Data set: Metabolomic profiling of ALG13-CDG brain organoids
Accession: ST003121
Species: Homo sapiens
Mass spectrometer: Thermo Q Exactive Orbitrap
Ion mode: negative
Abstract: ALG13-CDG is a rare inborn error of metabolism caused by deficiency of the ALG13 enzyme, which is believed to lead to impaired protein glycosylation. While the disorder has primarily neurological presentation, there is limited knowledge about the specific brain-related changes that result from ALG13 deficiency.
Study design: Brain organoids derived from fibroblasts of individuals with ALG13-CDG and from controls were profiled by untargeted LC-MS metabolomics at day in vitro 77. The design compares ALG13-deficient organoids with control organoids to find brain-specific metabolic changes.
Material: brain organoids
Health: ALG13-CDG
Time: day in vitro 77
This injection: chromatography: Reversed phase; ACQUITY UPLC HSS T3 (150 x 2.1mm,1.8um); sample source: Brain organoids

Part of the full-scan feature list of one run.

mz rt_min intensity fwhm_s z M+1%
241.192 25.35 1.1e6 14 - -
301.213 25.36 1.4e6 14 1 19
288.181 25.38 5.6e6 60 1 15
297.190 25.38 1.9e6 18 - -
297.218 25.38 1.8e6 30 1 21
151.077 25.38 5.9e5 14 - -
277.192 25.38 5.8e5 12 - -
425.338 25.39 1.4e7 13 1 25
226.181 25.39 2.2e6 14 1 13
207.150 25.39 1.8e6 15 1 12
411.323 25.39 1.1e6 17 1 29
98.061 25.39 4.8e6 36 - -
312.127 25.39 1.7e6 11 1 15
154.124 25.39 9.9e5 11 - -
536.371 25.39 6.8e5 12 - -
481.329 25.43 3.6e6 9 1 26
322.163 25.43 3.5e6 12 1 18
467.313 25.43 2.5e6 12 1 28
303.192 25.43 1.5e6 18 - -
469.329 25.43 8.5e5 11 - -
521.361 25.43 7.8e5 10 - -
451.318 25.43 6.6e5 11 - -
503.311 25.43 6.6e5 10 1 39
537.355 25.43 6.6e5 10 1 31
293.187 25.43 6.1e5 18 - -
184.171 25.44 2.1e6 12 - -
236.202 25.44 6.0e5 12 - -
606.486 25.44 5.9e5 8 - -
253.145 25.46 3.0e6 10 1 14
209.155 25.46 7.1e5 10 - -
268.192 25.47 4.8e6 16 1 15
257.187 25.47 3.7e6 14 1 15
317.208 25.47 1.9e6 15 1 20
498.355 25.47 1.5e6 8 1 32
484.340 25.47 9.6e5 15 1 25
210.114 25.47 5.5e5 40 - -
266.176 25.48 7.9e6 77 1 16
413.302 25.48 1.7e6 14 1 21
385.307 25.48 1.1e6 21 1 24
73.030 25.49 4.2e6 14 - -
171.150 25.49 1.4e6 13 - -
258.171 25.49 1.0e6 14 - -
342.192 25.50 7.1e5 62 - -
233.118 25.50 6.6e5 13 - -
399.286 25.51 8.4e5 17 - -
240.155 25.51 6.0e5 11 - -
85.030 25.52 8.6e5 32 - -
350.233 25.53 1.2e6 12 1 25
525.392 25.54 1.4e6 6 1 33
524.408 25.54 1.0e6 12 1 30
523.376 25.55 3.1e6 6 1 30
511.376 25.55 1.2e6 16 1 31
142.124 25.56 5.1e6 23 1 9
198.150 25.56 2.2e6 26 1 11
318.184 25.56 1.1e6 23 - -
325.213 25.56 1.1e6 33 1 23
344.243 25.57 8.3e6 19 1 19
509.361 25.57 2.4e6 17 1 30
139.077 25.57 1.7e6 16 - -
343.259 25.58 1.4e7 16 1 19
284.223 25.58 5.7e6 22 1 17
319.215 25.58 1.0e6 13 - -
510.392 25.58 9.7e5 13 - -
280.155 25.58 7.6e5 37 - -
320.199 25.58 5.5e5 24 - -
283.239 25.59 3.3e6 17 1 18
337.286 25.60 1.2e6 21 - -
284.132 25.60 9.0e5 13 - -
342.301 25.62 1.4e7 14 1 21
339.228 25.62 2.0e6 13 1 19
222.114 25.63 7.2e5 26 - -
309.170 25.64 6.7e5 10 - -
236.129 25.65 6.6e5 21 - -
194.119 25.66 6.2e5 45 - -
127.113 25.66 5.4e5 18 - -
211.134 25.68 1.1e7 15 1 12
145.087 25.69 1.7e6 129 - -
219.143 25.69 7.3e5 238 - -
183.139 25.72 1.8e6 19 1 12
282.171 25.73 2.7e6 25 1 15
127.001 25.73 1.9e6 235 - -
338.197 25.73 8.3e5 21 - -
201.150 25.74 1.0e6 13 - -
281.143 25.75 1.7e7 14 1 13
328.285 25.75 1.1e7 15 1 20
302.197 25.75 1.9e6 16 1 17
223.020 25.75 1.7e6 189 - -
193.123 25.76 5.6e5 16 - -
144.111 25.79 6.3e5 13 - -
196.171 25.80 1.3e6 13 - -
327.228 25.81 2.3e6 16 1 17
262.145 25.82 5.8e5 13 - -
372.258 25.84 5.9e5 14 - -
158.119 25.86 7.1e6 244 - -
73.030 25.86 3.4e6 10 - -
298.166 25.86 1.4e6 12 - -
242.176 25.86 1.6e7 13 1 14
312.218 25.86 2.9e6 17 1 19
371.255 25.86 2.7e6 14 - -
292.155 25.87 1.7e6 12 1 19
